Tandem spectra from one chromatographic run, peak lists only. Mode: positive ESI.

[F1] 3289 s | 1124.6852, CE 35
| m/z | rel. int. |
|---|---|
| 863.6125 | 18 |
| 864.5140 | 17 |
| 898.5762 | 21 |
| 948.5283 | 13 |
| 994.5571 | 72 |
| 995.6106 | 60 |
| 1037.6571 | 26 |
| 1038.6643 | 36 |
| 1061.6852 | 16 |
| 1065.6776 | 999 |
| 1066.6111 | 780 |
| 1095.6505 | 35 |
| 1096.6697 | 27 |
| 1105.6980 | 227 |
| 1106.6548 | 203 |

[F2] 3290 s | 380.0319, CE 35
| m/z | rel. int. |
|---|---|
| 311.8891 | 999 |

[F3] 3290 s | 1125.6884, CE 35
| m/z | rel. int. |
|---|---|
| 864.5043 | 21 |
| 865.5159 | 22 |
| 899.5029 | 19 |
| 900.5391 | 17 |
| 949.7017 | 12 |
| 977.4861 | 10 |
| 995.0570 | 12 |
| 995.6586 | 74 |
| 996.6447 | 64 |
| 1038.7356 | 35 |
| 1039.7014 | 33 |
| 1062.6606 | 22 |
| 1063.7347 | 16 |
| 1066.0372 | 211 |
| 1066.7159 | 992 |
| 1067.6204 | 999 |
| 1096.7036 | 41 |
| 1097.7534 | 34 |
| 1106.0483 | 22 |
| 1106.6611 | 229 |
| 1107.6313 | 281 |

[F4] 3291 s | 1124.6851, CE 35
| m/z | rel. int. |
|---|---|
| 863.4130 | 27 |
| 864.5433 | 20 |
| 898.5975 | 22 |
| 899.5106 | 13 |
| 949.6178 | 11 |
| 994.6006 | 74 |
| 995.6920 | 66 |
| 1037.6776 | 32 |
| 1038.6630 | 40 |
| 1061.6379 | 12 |
| 1062.7793 | 13 |
| 1065.6897 | 999 |
| 1066.6309 | 905 |
| 1067.6311 | 12 |
| 1095.7714 | 33 |
| 1096.7861 | 33 |
| 1105.7028 | 222 |
| 1106.6327 | 215 |

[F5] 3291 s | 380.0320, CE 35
| m/z | rel. int. |
|---|---|
| 311.9444 | 999 |

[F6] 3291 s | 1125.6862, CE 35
| m/z | rel. int. |
|---|---|
| 864.4951 | 20 |
| 865.5046 | 10 |
| 899.5634 | 14 |
| 994.6040 | 13 |
| 995.6177 | 67 |
| 996.7271 | 33 |
| 1038.5868 | 33 |
| 1039.6105 | 21 |
| 1062.7603 | 13 |
| 1066.6179 | 999 |
| 1067.6360 | 492 |
| 1096.6957 | 36 |
| 1097.6903 | 20 |
| 1106.6143 | 236 |
| 1107.6566 | 134 |

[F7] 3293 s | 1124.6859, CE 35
| m/z | rel. int. |
|---|---|
| 863.7196 | 14 |
| 864.5356 | 16 |
| 899.5260 | 19 |
| 949.5735 | 15 |
| 994.6517 | 21 |
| 995.6073 | 73 |
| 1038.7238 | 41 |
| 1062.7255 | 21 |
| 1065.7593 | 382 |
| 1066.6428 | 999 |
| 1067.8634 | 16 |
| 1096.7717 | 21 |
| 1105.7769 | 54 |
| 1106.6754 | 237 |

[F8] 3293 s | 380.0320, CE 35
| m/z | rel. int. |
|---|---|
| 311.9307 | 999 |

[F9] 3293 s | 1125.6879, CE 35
| m/z | rel. int. |
|---|---|
| 864.4921 | 24 |
| 865.5205 | 15 |
| 899.7129 | 20 |
| 900.7350 | 15 |
| 950.5784 | 14 |
| 994.9844 | 27 |
| 995.7825 | 83 |
| 996.6494 | 63 |
| 1038.6982 | 39 |
| 1039.6119 | 41 |
| 1062.9054 | 17 |
| 1063.7898 | 13 |
| 1066.1338 | 225 |
| 1066.9143 | 999 |
| 1067.6921 | 955 |
| 1068.6886 | 12 |
| 1079.6266 | 12 |
| 1096.6340 | 33 |
| 1097.6412 | 44 |
| 1105.9919 | 12 |
| 1106.6432 | 204 |
| 1107.6577 | 331 |

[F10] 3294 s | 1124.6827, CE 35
| m/z | rel. int. |
|---|---|
| 863.5406 | 30 |
| 864.6321 | 17 |
| 898.5001 | 19 |
| 899.6239 | 14 |
| 948.5936 | 13 |
| 994.5955 | 89 |
| 995.5845 | 67 |
| 1037.6306 | 31 |
| 1038.6161 | 41 |
| 1061.6274 | 11 |
| 1062.6453 | 13 |
| 1065.6854 | 959 |
| 1066.6675 | 999 |
| 1067.5337 | 13 |
| 1095.7029 | 37 |
| 1096.6952 | 36 |
| 1105.6638 | 216 |
| 1106.6499 | 248 |

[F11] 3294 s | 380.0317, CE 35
| m/z | rel. int. |
|---|---|
| 311.9120 | 999 |

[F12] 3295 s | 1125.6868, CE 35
| m/z | rel. int. |
|---|---|
| 864.5663 | 22 |
| 865.4463 | 17 |
| 899.5726 | 18 |
| 949.5726 | 12 |
| 994.5825 | 14 |
| 995.6383 | 87 |
| 996.6888 | 62 |
| 1038.6678 | 27 |
| 1039.6831 | 31 |
| 1062.7062 | 16 |
| 1063.7048 | 14 |
| 1065.9340 | 125 |
| 1066.6831 | 999 |
| 1067.6334 | 892 |
| 1096.6116 | 37 |
| 1097.5654 | 41 |
| 1106.6271 | 266 |
| 1107.6757 | 240 |

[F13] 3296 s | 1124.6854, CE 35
| m/z | rel. int. |
|---|---|
| 863.5264 | 21 |
| 864.5736 | 19 |
| 898.6526 | 16 |
| 899.6938 | 11 |
| 994.5612 | 56 |
| 995.6752 | 67 |
| 1037.6414 | 16 |
| 1038.6409 | 41 |
| 1062.8516 | 12 |
| 1065.6272 | 620 |
| 1066.6136 | 999 |
| 1067.6392 | 15 |
| 1095.6306 | 23 |
| 1096.6598 | 34 |
| 1105.7043 | 159 |
| 1106.7410 | 244 |

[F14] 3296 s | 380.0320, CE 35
| m/z | rel. int. |
|---|---|
| 311.9061 | 999 |

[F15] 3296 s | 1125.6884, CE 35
| m/z | rel. int. |
|---|---|
| 864.6243 | 19 |
| 865.5520 | 14 |
| 899.4825 | 16 |
| 900.5446 | 10 |
| 949.5886 | 12 |
| 994.7563 | 11 |
| 995.6379 | 64 |
| 996.6263 | 51 |
| 1038.7100 | 34 |
| 1039.6865 | 33 |
| 1062.8179 | 12 |
| 1063.7810 | 11 |
| 1066.5216 | 999 |
| 1067.6138 | 865 |
| 1068.6577 | 13 |
| 1096.6821 | 38 |
| 1097.7485 | 28 |
| 1106.6472 | 198 |
| 1107.6643 | 241 |

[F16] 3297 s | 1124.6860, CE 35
| m/z | rel. int. |
|---|---|
| 863.4825 | 20 |
| 864.5417 | 17 |
| 899.3660 | 13 |
| 948.6378 | 13 |
| 949.6831 | 13 |
| 994.5518 | 53 |
| 995.6926 | 63 |
| 1037.6736 | 24 |
| 1038.7166 | 36 |
| 1065.6335 | 635 |
| 1066.6207 | 999 |
| 1067.5576 | 16 |
| 1095.6504 | 19 |
| 1096.6334 | 47 |
| 1105.6270 | 145 |
| 1106.6962 | 245 |

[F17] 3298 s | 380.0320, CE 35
| m/z | rel. int. |
|---|---|
| 311.9785 | 999 |

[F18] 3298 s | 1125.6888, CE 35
| m/z | rel. int. |
|---|---|
| 864.5078 | 21 |
| 865.5186 | 20 |
| 899.6440 | 17 |
| 900.6509 | 11 |
| 994.8740 | 19 |
| 995.6344 | 65 |
| 996.6750 | 64 |
| 1038.5576 | 31 |
| 1039.6528 | 41 |
| 1062.7273 | 14 |
| 1063.6782 | 15 |
| 1066.5868 | 995 |
| 1067.6138 | 999 |
| 1096.6396 | 25 |
| 1097.7417 | 39 |
| 1106.6696 | 208 |
| 1107.6791 | 238 |

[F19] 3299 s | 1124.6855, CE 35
| m/z | rel. int. |
|---|---|
| 863.5316 | 19 |
| 864.4978 | 19 |
| 881.5928 | 12 |
| 898.5042 | 15 |
| 899.4846 | 16 |
| 949.7300 | 10 |
| 994.6687 | 65 |
| 995.6349 | 82 |
| 1037.6456 | 29 |
| 1038.6532 | 40 |
| 1061.6841 | 14 |
| 1062.7026 | 14 |
| 1065.6469 | 917 |
| 1066.6273 | 999 |
| 1067.5651 | 10 |
| 1095.6173 | 27 |
| 1096.7107 | 36 |
| 1105.6870 | 211 |
| 1106.6676 | 280 |

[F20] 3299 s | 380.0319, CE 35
| m/z | rel. int. |
|---|---|
| 311.9048 | 999 |

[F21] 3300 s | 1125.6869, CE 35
| m/z | rel. int. |
|---|---|
| 863.9027 | 13 |
| 864.6365 | 28 |
| 865.5768 | 14 |
| 898.3452 | 10 |
| 899.5730 | 21 |
| 900.5754 | 15 |
| 949.6727 | 13 |
| 995.6129 | 65 |
| 996.6798 | 70 |
| 1023.6240 | 10 |
| 1038.7166 | 31 |
| 1039.6434 | 34 |
| 1062.7257 | 12 |
| 1063.6798 | 13 |
| 1065.9618 | 162 |
| 1066.6481 | 955 |
| 1067.6237 | 999 |
| 1096.6730 | 49 |
| 1097.7900 | 43 |
| 1106.5884 | 223 |
| 1107.6553 | 277 |

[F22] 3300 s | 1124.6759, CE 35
| m/z | rel. int. |
|---|---|
| 863.6064 | 16 |
| 898.5077 | 20 |
| 899.5925 | 12 |
| 948.7155 | 12 |
| 949.7020 | 11 |
| 994.5927 | 70 |
| 995.6239 | 67 |
| 1037.6984 | 30 |
| 1038.6436 | 35 |
| 1061.7986 | 17 |
| 1062.6978 | 11 |
| 1065.6458 | 999 |
| 1066.6289 | 995 |
| 1067.4839 | 14 |
| 1095.6488 | 40 |
| 1096.6497 | 42 |
| 1105.7070 | 239 |
| 1106.7024 | 235 |

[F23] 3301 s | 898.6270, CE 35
| m/z | rel. int. |
|---|---|
| 362.3959 | 371 |
| 570.2412 | 999 |
| 571.3287 | 193 |
| 681.1286 | 244 |
| 690.3740 | 531 |
| 724.6431 | 238 |
| 740.8585 | 157 |
| 759.0933 | 276 |
| 761.0711 | 416 |
| 767.5655 | 304 |
| 768.5350 | 275 |
| 808.3077 | 734 |
| 809.9820 | 357 |
| 812.3106 | 279 |
| 814.8207 | 374 |
| 816.9001 | 381 |
| 834.5859 | 221 |
| 858.5292 | 272 |
| 866.1862 | 960 |
| 867.0482 | 238 |
| 880.5003 | 160 |
| 881.1786 | 224 |

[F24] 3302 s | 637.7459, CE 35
| m/z | rel. int. |
|---|---|
| 221.8413 | 108 |
| 275.9603 | 46 |
| 394.0480 | 53 |
| 398.4003 | 194 |
| 399.4336 | 191 |
| 409.4774 | 219 |
| 416.2526 | 49 |
| 417.2772 | 292 |
| 425.3434 | 999 |
| 426.2642 | 48 |
| 464.0901 | 60 |
| 475.5168 | 45 |
| 476.3583 | 85 |
| 507.2760 | 497 |
| 540.2731 | 107 |
| 564.6216 | 27 |
| 605.1386 | 184 |
| 606.1743 | 156 |
| 610.2974 | 85 |
| 613.2718 | 114 |
| 619.3879 | 132 |
| 620.3502 | 60 |

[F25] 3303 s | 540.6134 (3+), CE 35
| m/z | rel. int. |
|---|---|
| 207.3067 | 254 |
| 248.3058 | 39 |
| 270.1531 | 102 |
| 379.4717 | 74 |
| 407.3226 | 89 |
| 409.4930 | 157 |
| 438.2922 | 202 |
| 440.4132 | 435 |
| 468.2006 | 206 |
| 475.8073 | 267 |
| 495.2999 | 88 |
| 512.2745 | 286 |
| 522.4752 | 71 |
| 523.6476 | 615 |
| 525.5717 | 999 |
| 527.7922 | 193 |
| 736.3445 | 190 |
| 873.3625 | 34 |

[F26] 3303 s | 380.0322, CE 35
| m/z | rel. int. |
|---|---|
| 311.9032 | 999 |

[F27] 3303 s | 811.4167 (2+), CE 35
| m/z | rel. int. |
|---|---|
| 308.2891 | 24 |
| 666.1846 | 129 |
| 680.1313 | 436 |
| 680.9927 | 111 |
| 722.7691 | 135 |
| 723.5541 | 33 |
| 727.6974 | 42 |
| 736.6490 | 999 |
| 737.4476 | 232 |
| 788.1182 | 187 |
| 789.1160 | 45 |
| 793.6491 | 98 |
| 801.8018 | 37 |
| 994.4004 | 32 |
| 1065.4518 | 67 |
| 1066.5492 | 60 |
| 1164.5010 | 117 |
| 1165.5774 | 130 |
| 1166.6348 | 39 |
| 1221.5576 | 58 |
| 1222.5342 | 61 |
| 1223.6571 | 22 |

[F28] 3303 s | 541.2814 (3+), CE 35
| m/z | rel. int. |
|---|---|
| 404.8206 | 10 |
| 456.2073 | 15 |
| 482.1600 | 11 |
| 491.4952 | 105 |
| 498.0582 | 42 |
| 509.8391 | 99 |
| 525.2130 | 18 |
| 525.9603 | 51 |
| 583.1008 | 35 |
| 626.2731 | 16 |
| 680.2907 | 67 |
| 736.7424 | 999 |
| 737.4119 | 131 |
| 809.5638 | 10 |

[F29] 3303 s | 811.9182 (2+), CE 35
| m/z | rel. int. |
|---|---|
| 666.2526 | 127 |
| 667.0550 | 43 |
| 680.2385 | 460 |
| 681.0177 | 199 |
| 722.9805 | 157 |
| 728.1588 | 62 |
| 736.8629 | 999 |
| 737.5617 | 358 |
| 788.3151 | 157 |
| 789.0637 | 86 |
| 793.6194 | 90 |
| 794.5378 | 29 |
| 802.1697 | 82 |
| 995.4871 | 35 |
| 1065.5697 | 41 |
| 1066.5103 | 73 |
| 1164.5093 | 86 |
| 1165.5533 | 171 |
| 1166.5684 | 68 |
| 1221.5704 | 32 |
| 1222.5433 | 75 |
| 1223.6150 | 29 |

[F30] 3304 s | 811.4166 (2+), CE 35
| m/z | rel. int. |
|---|---|
| 308.2850 | 42 |
| 665.7927 | 42 |
| 666.5468 | 112 |
| 680.1500 | 599 |
| 681.0195 | 140 |
| 722.7147 | 135 |
| 723.3945 | 39 |
| 727.7671 | 66 |
| 728.5755 | 40 |
| 736.3546 | 439 |
| 737.0369 | 999 |
| 788.2132 | 193 |
| 789.0068 | 66 |
| 793.6855 | 127 |
| 994.4304 | 49 |
| 1065.5327 | 60 |
| 1066.5352 | 78 |
| 1164.5151 | 141 |
| 1165.5349 | 176 |
| 1166.5486 | 53 |
| 1221.5566 | 41 |
| 1222.5637 | 87 |

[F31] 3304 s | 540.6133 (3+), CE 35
| m/z | rel. int. |
|---|---|
| 225.0221 | 144 |
| 243.1998 | 49 |
| 315.3407 | 54 |
| 334.1489 | 155 |
| 430.6336 | 77 |
| 449.1198 | 93 |
| 474.7073 | 137 |
| 483.1002 | 210 |
| 491.8154 | 97 |
| 522.3956 | 121 |
| 529.8377 | 180 |
| 555.5927 | 80 |
| 582.6640 | 142 |
| 679.9433 | 236 |
| 728.0820 | 54 |
| 736.1979 | 530 |
| 736.8933 | 999 |
| 800.9905 | 123 |
| 808.4376 | 93 |
| 990.2568 | 94 |
| 1065.6521 | 199 |
| 1165.7072 | 117 |

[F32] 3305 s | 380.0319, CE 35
| m/z | rel. int. |
|---|---|
| 311.9041 | 999 |

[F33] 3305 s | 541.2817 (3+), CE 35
| m/z | rel. int. |
|---|---|
| 456.1998 | 12 |
| 482.0261 | 13 |
| 491.5242 | 111 |
| 497.7305 | 26 |
| 498.4251 | 24 |
| 510.0017 | 60 |
| 519.7410 | 12 |
| 525.7697 | 56 |
| 582.8459 | 21 |
| 626.2244 | 14 |
| 680.1887 | 50 |
| 736.7963 | 999 |
| 1222.5259 | 10 |

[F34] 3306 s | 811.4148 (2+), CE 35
| m/z | rel. int. |
|---|---|
| 666.1002 | 133 |
| 667.0628 | 31 |
| 680.0955 | 478 |
| 680.8943 | 77 |
| 722.2824 | 46 |
| 723.0668 | 76 |
| 727.6444 | 46 |
| 736.6107 | 999 |
| 737.4750 | 203 |
| 788.1359 | 227 |
| 788.9550 | 59 |
| 792.8024 | 33 |
| 793.6343 | 92 |
| 801.7753 | 60 |
| 994.3459 | 39 |
| 1065.5190 | 77 |
| 1066.5228 | 40 |
| 1164.5293 | 160 |
| 1165.5446 | 123 |
| 1166.5732 | 36 |
| 1221.5310 | 48 |
| 1222.5393 | 60 |

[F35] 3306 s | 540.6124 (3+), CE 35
| m/z | rel. int. |
|---|---|
| 265.9017 | 82 |
| 270.2161 | 70 |
| 327.2742 | 121 |
| 392.6231 | 96 |
| 412.8316 | 38 |
| 458.2338 | 153 |
| 471.9027 | 69 |
| 482.1754 | 197 |
| 496.8118 | 69 |
| 497.7497 | 72 |
| 522.8372 | 63 |
| 527.5103 | 102 |
| 611.1727 | 86 |
| 671.9326 | 74 |
| 728.5945 | 222 |
| 736.5107 | 999 |
| 936.4614 | 85 |
| 1003.3820 | 117 |
| 1065.3596 | 18 |
| 1177.5768 | 47 |
| 1221.7233 | 98 |
| 1222.8568 | 42 |

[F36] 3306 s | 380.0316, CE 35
| m/z | rel. int. |
|---|---|
| 311.9171 | 999 |

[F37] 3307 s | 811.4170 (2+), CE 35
| m/z | rel. int. |
|---|---|
| 666.2348 | 128 |
| 667.1586 | 50 |
| 680.1111 | 529 |
| 680.8466 | 169 |
| 722.7243 | 93 |
| 723.5153 | 71 |
| 729.0237 | 30 |
| 736.7391 | 999 |
| 737.5386 | 403 |
| 788.2679 | 168 |
| 788.9703 | 42 |
| 789.5788 | 42 |
| 793.4687 | 25 |
| 794.1370 | 75 |
| 801.7256 | 46 |
| 1065.6820 | 62 |
| 1066.5575 | 50 |
| 1164.6044 | 127 |
| 1165.5881 | 218 |
| 1166.5767 | 67 |
| 1222.2803 | 87 |
| 1223.5098 | 31 |

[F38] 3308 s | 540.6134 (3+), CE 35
| m/z | rel. int. |
|---|---|
| 160.4944 | 32 |
| 335.9371 | 35 |
| 408.1120 | 68 |
| 439.9483 | 48 |
| 463.5033 | 63 |
| 480.1765 | 35 |
| 489.8217 | 390 |
| 491.2946 | 283 |
| 498.3753 | 342 |
| 499.0159 | 80 |
| 503.4916 | 104 |
| 509.6008 | 44 |
| 525.8395 | 44 |
| 588.2180 | 48 |
| 626.0400 | 104 |
| 626.6795 | 128 |
| 649.5152 | 42 |
| 652.1536 | 114 |
| 680.3849 | 124 |
| 736.7250 | 999 |
| 812.6431 | 42 |
| 942.9035 | 47 |

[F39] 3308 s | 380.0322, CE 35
| m/z | rel. int. |
|---|---|
| 311.9309 | 999 |

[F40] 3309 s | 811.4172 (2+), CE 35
| m/z | rel. int. |
|---|---|
| 308.2788 | 26 |
| 456.0983 | 24 |
| 666.2395 | 130 |
| 680.0970 | 492 |
| 681.0242 | 113 |
| 722.7092 | 132 |
| 727.6729 | 42 |
| 728.5172 | 32 |
| 736.6424 | 999 |
| 737.4748 | 231 |
| 788.2003 | 174 |
| 789.0349 | 41 |
| 793.5763 | 92 |
| 801.7467 | 44 |
| 994.4726 | 33 |
| 1065.5396 | 72 |
| 1066.5355 | 52 |
| 1164.5535 | 140 |
| 1165.5725 | 103 |
| 1166.6312 | 41 |
| 1221.6736 | 58 |
| 1222.6121 | 49 |

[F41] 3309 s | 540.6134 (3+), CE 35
| m/z | rel. int. |
|---|---|
| 397.2191 | 999 |
| 440.5674 | 210 |
| 510.0252 | 422 |
| 512.4197 | 118 |
| 524.1753 | 957 |
| 625.2607 | 104 |
| 736.2711 | 533 |
| 994.3762 | 309 |

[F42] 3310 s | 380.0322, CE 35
| m/z | rel. int. |
|---|---|
| 311.8942 | 999 |

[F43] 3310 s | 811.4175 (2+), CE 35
| m/z | rel. int. |
|---|---|
| 456.3208 | 22 |
| 666.1235 | 102 |
| 680.0980 | 423 |
| 680.9203 | 71 |
| 722.3677 | 54 |
| 723.0805 | 74 |
| 727.6799 | 32 |
| 736.6312 | 999 |
| 737.5084 | 127 |
| 788.1106 | 178 |
| 789.0224 | 30 |
| 793.2433 | 55 |
| 794.0815 | 32 |
| 801.7182 | 40 |
| 994.4077 | 41 |
| 1065.5339 | 62 |
| 1066.4668 | 43 |
| 1164.5088 | 144 |
| 1165.5497 | 105 |
| 1166.5879 | 32 |
| 1221.5901 | 59 |
| 1222.5802 | 42 |

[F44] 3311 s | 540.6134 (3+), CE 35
| m/z | rel. int. |
|---|---|
| 178.2824 | 53 |
| 380.5227 | 75 |
| 391.1909 | 193 |
| 426.3038 | 321 |
| 497.7708 | 524 |
| 518.8121 | 244 |
| 565.2700 | 176 |
| 626.2611 | 301 |
| 627.6458 | 99 |
| 736.6459 | 999 |
| 768.1641 | 94 |
| 774.3410 | 149 |
| 978.5054 | 130 |

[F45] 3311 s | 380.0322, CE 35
| m/z | rel. int. |
|---|---|
| 311.9614 | 999 |

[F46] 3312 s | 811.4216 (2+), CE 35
| m/z | rel. int. |
|---|---|
| 665.8431 | 65 |
| 666.5655 | 68 |
| 680.0600 | 436 |
| 680.9959 | 82 |
| 722.6845 | 133 |
| 727.7670 | 35 |
| 728.6156 | 26 |
| 736.5856 | 999 |
| 737.4308 | 176 |
| 788.1461 | 190 |
| 788.9485 | 51 |
| 793.1695 | 74 |
| 794.0558 | 35 |
| 801.7794 | 50 |
| 994.4968 | 39 |
| 1065.4592 | 66 |
| 1066.4974 | 44 |
| 1164.5499 | 165 |
| 1165.5574 | 96 |
| 1166.6213 | 27 |
| 1221.5829 | 72 |
| 1222.6283 | 40 |

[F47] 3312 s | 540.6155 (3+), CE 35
| m/z | rel. int. |
|---|---|
| 185.2025 | 157 |
| 206.1350 | 165 |
| 283.4669 | 311 |
| 365.3423 | 136 |
| 395.7735 | 654 |
| 405.5891 | 999 |
| 441.0535 | 451 |
| 442.1964 | 180 |
| 448.0151 | 231 |
| 461.4194 | 276 |
| 462.1169 | 910 |
| 484.4918 | 696 |
| 505.0323 | 136 |
| 511.3297 | 122 |
| 512.0502 | 239 |
| 512.8134 | 459 |
| 520.8950 | 286 |
| 523.1446 | 397 |
| 566.3328 | 236 |
| 809.4045 | 357 |
| 813.0250 | 275 |
| 870.5315 | 532 |

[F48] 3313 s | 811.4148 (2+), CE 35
| m/z | rel. int. |
|---|---|
| 665.8796 | 59 |
| 666.4871 | 83 |
| 679.7986 | 256 |
| 680.5057 | 309 |
| 722.3061 | 48 |
| 723.1024 | 91 |
| 727.6258 | 34 |
| 736.6072 | 999 |
| 737.4677 | 185 |
| 787.9717 | 123 |
| 788.6138 | 96 |
| 793.1520 | 68 |
| 794.0163 | 58 |
| 801.6678 | 62 |
| 994.3694 | 31 |
| 1065.4701 | 67 |
| 1066.5193 | 50 |
| 1164.5438 | 144 |
| 1165.5930 | 101 |
| 1166.5892 | 29 |
| 1221.6011 | 64 |
| 1222.5620 | 49 |

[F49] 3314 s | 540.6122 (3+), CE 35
| m/z | rel. int. |
|---|---|
| 169.2021 | 95 |
| 308.1253 | 144 |
| 310.0731 | 227 |
| 315.2598 | 517 |
| 322.3511 | 95 |
| 411.2278 | 345 |
| 440.3384 | 443 |
| 465.8682 | 283 |
| 475.4619 | 184 |
| 497.8865 | 999 |
| 522.2576 | 187 |
| 523.1969 | 911 |
| 526.9578 | 276 |
| 528.5169 | 487 |
| 565.2823 | 557 |
| 625.5670 | 429 |
| 736.4594 | 268 |
| 737.7408 | 177 |
| 850.5556 | 103 |
| 1058.9788 | 666 |

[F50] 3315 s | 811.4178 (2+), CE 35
| m/z | rel. int. |
|---|---|
| 665.8146 | 61 |
| 666.5970 | 97 |
| 680.1374 | 493 |
| 681.0525 | 82 |
| 722.6517 | 114 |
| 723.5107 | 28 |
| 728.1994 | 39 |
| 736.6297 | 999 |
| 737.4672 | 176 |
| 787.8503 | 93 |
| 788.5473 | 135 |
| 793.5761 | 62 |
| 801.7267 | 55 |
| 994.4929 | 34 |
| 995.4297 | 27 |
| 1065.4698 | 55 |
| 1066.4789 | 41 |
| 1164.6047 | 130 |
| 1165.5725 | 118 |
| 1166.5155 | 42 |
| 1221.5969 | 47 |
| 1222.5664 | 48 |

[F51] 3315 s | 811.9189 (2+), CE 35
| m/z | rel. int. |
|---|---|
| 666.2130 | 134 |
| 666.9920 | 90 |
| 680.1984 | 476 |
| 681.0007 | 291 |
| 723.0035 | 204 |
| 728.1876 | 80 |
| 736.7996 | 999 |
| 737.5043 | 749 |
| 788.3336 | 132 |
| 789.0770 | 194 |
| 793.6335 | 109 |
| 794.5289 | 78 |
| 802.3493 | 91 |
| 995.5061 | 40 |
| 1065.4531 | 37 |
| 1066.5337 | 72 |
| 1067.4949 | 46 |
| 1164.6152 | 105 |
| 1165.5707 | 195 |
| 1166.5813 | 95 |
| 1222.5042 | 87 |
| 1223.5974 | 51 |

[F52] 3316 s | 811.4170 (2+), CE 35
| m/z | rel. int. |
|---|---|
| 666.1307 | 175 |
| 666.8969 | 42 |
| 679.7680 | 291 |
| 680.5098 | 402 |
| 722.6926 | 167 |
| 723.5799 | 53 |
| 727.9705 | 57 |
| 736.3707 | 597 |
| 737.0008 | 999 |
| 738.0836 | 38 |
| 788.1982 | 240 |
| 788.9048 | 75 |
| 793.1661 | 90 |
| 794.0706 | 61 |
| 801.6504 | 48 |
| 1065.4257 | 79 |
| 1066.5575 | 77 |
| 1164.5881 | 173 |
| 1165.5991 | 196 |
| 1166.7202 | 40 |
| 1221.6604 | 75 |
| 1222.6423 | 52 |

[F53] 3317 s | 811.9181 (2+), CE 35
| m/z | rel. int. |
|---|---|
| 666.2458 | 127 |
| 667.0208 | 104 |
| 680.2622 | 530 |
| 681.0387 | 220 |
| 722.8614 | 156 |
| 723.5623 | 103 |
| 728.1581 | 80 |
| 736.7586 | 999 |
| 737.4526 | 630 |
| 788.4755 | 263 |
| 793.6464 | 84 |
| 794.4418 | 66 |
| 802.2988 | 91 |
| 995.4280 | 47 |
| 1065.4440 | 44 |
| 1066.5540 | 113 |
| 1164.5227 | 90 |
| 1165.5746 | 232 |
| 1166.5533 | 114 |
| 1221.8827 | 50 |
| 1222.6400 | 72 |
| 1223.6062 | 52 |

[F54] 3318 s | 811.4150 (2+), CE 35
| m/z | rel. int. |
|---|---|
| 665.7516 | 57 |
| 666.5374 | 119 |
| 671.2585 | 34 |
| 680.1528 | 593 |
| 680.9421 | 129 |
| 722.6725 | 118 |
| 727.8027 | 52 |
| 736.2983 | 394 |
| 736.9999 | 999 |
| 787.8400 | 66 |
| 788.5399 | 157 |
| 793.2039 | 71 |
| 793.9635 | 110 |
| 801.7786 | 60 |
| 994.4133 | 36 |
| 1065.5280 | 62 |
| 1066.4802 | 68 |
| 1164.5498 | 162 |
| 1165.6045 | 165 |
| 1166.5667 | 56 |
| 1221.5612 | 49 |
| 1222.6554 | 69 |

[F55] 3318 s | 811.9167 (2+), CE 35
| m/z | rel. int. |
|---|---|
| 666.6227 | 122 |
| 680.5322 | 338 |
| 681.3978 | 78 |
| 723.2144 | 66 |
| 723.9380 | 33 |
| 728.1512 | 28 |
| 737.1759 | 999 |
| 737.9907 | 136 |
| 788.7861 | 170 |
| 789.6161 | 59 |
| 794.0883 | 75 |
| 795.0433 | 29 |
| 802.4272 | 24 |
| 996.3702 | 21 |
| 1065.7419 | 21 |
| 1066.4955 | 33 |
| 1067.5774 | 47 |
| 1164.6383 | 47 |
| 1165.6134 | 93 |
| 1166.6591 | 99 |
| 1222.6150 | 35 |
| 1223.5031 | 60 |

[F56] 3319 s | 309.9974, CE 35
| m/z | rel. int. |
|---|---|
| 175.0121 | 22 |
| 177.0303 | 44 |
| 180.0776 | 26 |
| 182.0936 | 13 |
| 201.9509 | 98 |
| 203.9648 | 195 |
| 208.0736 | 49 |
| 209.0509 | 63 |
| 210.1020 | 32 |
| 211.0644 | 40 |
| 218.0630 | 11 |
| 225.0957 | 20 |
| 240.0756 | 27 |
| 242.0947 | 11 |
| 244.0654 | 325 |
| 245.1616 | 83 |
| 246.0807 | 577 |
| 247.0992 | 98 |
| 268.0077 | 520 |
| 281.9806 | 999 |

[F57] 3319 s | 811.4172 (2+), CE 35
| m/z | rel. int. |
|---|---|
| 666.1319 | 155 |
| 667.0565 | 42 |
| 680.1414 | 479 |
| 680.8362 | 156 |
| 681.5429 | 44 |
| 722.3718 | 48 |
| 723.0456 | 167 |
| 727.9152 | 58 |
| 736.6474 | 999 |
| 737.5787 | 290 |
| 788.2626 | 167 |
| 788.9450 | 50 |
| 793.6921 | 104 |
| 801.9039 | 76 |
| 995.4379 | 40 |
| 1066.4806 | 48 |
| 1164.4462 | 160 |
| 1165.4790 | 154 |
| 1166.6204 | 54 |
| 1221.5420 | 47 |
| 1222.6517 | 96 |
| 1223.6522 | 41 |

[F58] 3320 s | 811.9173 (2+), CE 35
| m/z | rel. int. |
|---|---|
| 666.2900 | 106 |
| 667.0012 | 56 |
| 680.2698 | 408 |
| 681.0193 | 168 |
| 723.0273 | 141 |
| 728.1500 | 60 |
| 736.4356 | 184 |
| 737.0677 | 999 |
| 737.9695 | 59 |
| 788.3427 | 154 |
| 789.0216 | 100 |
| 793.6522 | 100 |
| 794.5443 | 32 |
| 802.2027 | 81 |
| 995.4920 | 34 |
| 1065.4442 | 43 |
| 1066.5028 | 62 |
| 1164.5085 | 79 |
| 1165.5383 | 162 |
| 1166.5312 | 59 |
| 1222.5920 | 78 |
| 1223.6848 | 33 |

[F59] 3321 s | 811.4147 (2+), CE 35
| m/z | rel. int. |
|---|---|
| 308.2490 | 41 |
| 666.0987 | 189 |
| 666.9309 | 48 |
| 680.0845 | 728 |
| 680.8890 | 188 |
| 722.6478 | 193 |
| 727.9117 | 62 |
| 736.3091 | 734 |
| 736.9908 | 999 |
| 788.1862 | 275 |
| 789.0464 | 86 |
| 793.3026 | 64 |
| 793.9228 | 86 |
| 801.6522 | 67 |
| 994.3281 | 44 |
| 1065.5186 | 102 |
| 1066.5297 | 72 |
| 1164.5291 | 212 |
| 1165.5485 | 166 |
| 1166.5624 | 51 |
| 1221.5154 | 106 |
| 1222.5718 | 84 |

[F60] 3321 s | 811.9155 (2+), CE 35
| m/z | rel. int. |
|---|---|
| 666.2209 | 120 |
| 667.0615 | 52 |
| 680.2685 | 456 |
| 681.0751 | 275 |
| 723.0883 | 185 |
| 728.6850 | 62 |
| 736.7991 | 999 |
| 737.5182 | 596 |
| 738.5495 | 38 |
| 788.6107 | 282 |
| 793.6970 | 99 |
| 794.4855 | 58 |
| 802.3088 | 85 |
| 995.5444 | 51 |
| 1065.5198 | 40 |
| 1066.5067 | 71 |
| 1067.4766 | 37 |
| 1164.4844 | 91 |
| 1165.4780 | 174 |
| 1166.5083 | 112 |
| 1222.5708 | 78 |
| 1223.6079 | 50 |

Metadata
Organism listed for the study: Brassica oleracea var. capitata
Acquired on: LTQ-FT (Thermo Fisher Scientific)
This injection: organism: Brassica oleracea var. capitata; tissue: leaf; cultivar: Hatukoi
Project: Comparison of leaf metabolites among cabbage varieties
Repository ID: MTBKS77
